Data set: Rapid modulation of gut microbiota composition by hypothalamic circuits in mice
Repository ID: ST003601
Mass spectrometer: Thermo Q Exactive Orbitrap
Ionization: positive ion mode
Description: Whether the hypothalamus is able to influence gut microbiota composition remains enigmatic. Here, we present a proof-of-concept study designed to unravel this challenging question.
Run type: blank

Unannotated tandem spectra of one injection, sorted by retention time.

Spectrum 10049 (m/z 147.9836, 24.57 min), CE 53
53.1707  70
53.6175  68
55.3156  71
65.6560  100
69.1208  76
78.1569  73
107.9669  94
134.9633  81
137.4450  77

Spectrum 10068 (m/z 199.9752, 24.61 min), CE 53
77.9634  83
86.7065  87
90.9772  100
103.2248  71
103.5582  67
167.7340  88
175.2838  77

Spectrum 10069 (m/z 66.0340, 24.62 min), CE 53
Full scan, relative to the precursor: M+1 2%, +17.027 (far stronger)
65.5621  4
66.0340  100

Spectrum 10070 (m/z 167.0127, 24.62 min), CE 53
66.0068  53
92.0027  100
94.9963  60
130.0786  57
144.9149  70

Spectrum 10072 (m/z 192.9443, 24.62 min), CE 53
54.4548  80
55.7535  80
58.2112  77
60.8115  74
63.5642  78
63.7295  70
65.0608  77
110.5402  84
174.9236  100

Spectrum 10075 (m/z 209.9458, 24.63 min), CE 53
62.2752  90
108.5834  93
112.8356  96
125.5306  100
170.1452  100

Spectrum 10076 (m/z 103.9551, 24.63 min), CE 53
50.0353  29
58.0655  65
60.0811  100
62.0604  53
86.0602  71
86.0963  70
91.9981  38

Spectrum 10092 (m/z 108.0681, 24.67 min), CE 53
62.9997  100
71.1036  84
83.0026  84

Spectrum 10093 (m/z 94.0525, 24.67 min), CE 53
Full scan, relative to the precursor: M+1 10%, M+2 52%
50.9577  71
52.0186  100
53.0737  56
92.0015  67

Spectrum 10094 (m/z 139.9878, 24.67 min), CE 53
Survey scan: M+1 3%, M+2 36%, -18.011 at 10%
53.1676  91
61.3292  98
61.4661  94
63.6029  96
65.5156  95
76.7467  100
77.9574  90

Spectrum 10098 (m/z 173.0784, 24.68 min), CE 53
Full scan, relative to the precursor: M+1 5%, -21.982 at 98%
106.5257  28
173.0788  100

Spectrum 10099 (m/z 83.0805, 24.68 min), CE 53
52.3211  98
56.0498  100

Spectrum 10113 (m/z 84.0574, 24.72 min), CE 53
50.0477  36
56.0497  73
84.0556  100

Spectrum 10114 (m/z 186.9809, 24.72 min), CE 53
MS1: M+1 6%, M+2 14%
54.0110  53
62.9293  100
66.0144  76
92.0001  97
92.0051  75
171.1602  72

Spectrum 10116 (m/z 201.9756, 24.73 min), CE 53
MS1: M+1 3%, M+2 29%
92.0004  85
92.0053  100
98.0702  71
127.1509  71
174.8988  79

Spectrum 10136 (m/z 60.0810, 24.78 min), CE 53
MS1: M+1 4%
60.0447  8
60.0561  1
60.0811  100

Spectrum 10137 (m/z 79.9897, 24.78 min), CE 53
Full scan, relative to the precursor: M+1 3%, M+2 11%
80.0368  100
80.0494  99

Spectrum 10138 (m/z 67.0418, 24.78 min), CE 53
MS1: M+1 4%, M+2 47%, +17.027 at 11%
55.7081  93
56.2341  100
57.4657  92

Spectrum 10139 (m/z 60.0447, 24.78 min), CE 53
60.0447  7
60.0811  100

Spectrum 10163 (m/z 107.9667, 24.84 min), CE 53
59.0132  100
91.0337  99

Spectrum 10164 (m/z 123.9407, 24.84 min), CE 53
77.9129  80
83.0606  100

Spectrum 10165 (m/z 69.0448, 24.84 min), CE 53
69.0449  100
69.1376  3

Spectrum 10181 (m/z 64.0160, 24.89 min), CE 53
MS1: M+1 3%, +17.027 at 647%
59.2976  44
64.0184  100

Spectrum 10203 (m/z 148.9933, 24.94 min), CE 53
52.3971  63
92.0033  94
95.3405  98
138.7911  100
142.5557  95

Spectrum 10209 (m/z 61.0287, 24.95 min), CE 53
61.0287  29
61.0399  32
61.0845  100

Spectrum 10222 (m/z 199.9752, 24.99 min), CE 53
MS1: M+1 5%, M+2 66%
59.9168  85
64.9064  100
89.0188  84
178.1111  80

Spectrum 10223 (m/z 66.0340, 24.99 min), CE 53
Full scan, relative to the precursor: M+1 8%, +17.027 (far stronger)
53.0027  4
56.3103  3
63.3576  3
66.0341  100

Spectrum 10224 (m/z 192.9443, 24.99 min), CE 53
70.9879  67
91.9996  66
92.0045  100
123.9359  65

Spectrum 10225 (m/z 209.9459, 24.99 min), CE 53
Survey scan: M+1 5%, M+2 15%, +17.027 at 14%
59.0492  62
81.0253  57
92.0034  100
143.1518  62
181.8783  63

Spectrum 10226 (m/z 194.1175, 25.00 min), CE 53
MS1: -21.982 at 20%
58.0653  22
92.0036  26
107.0493  100
135.0439  66
194.1180  89
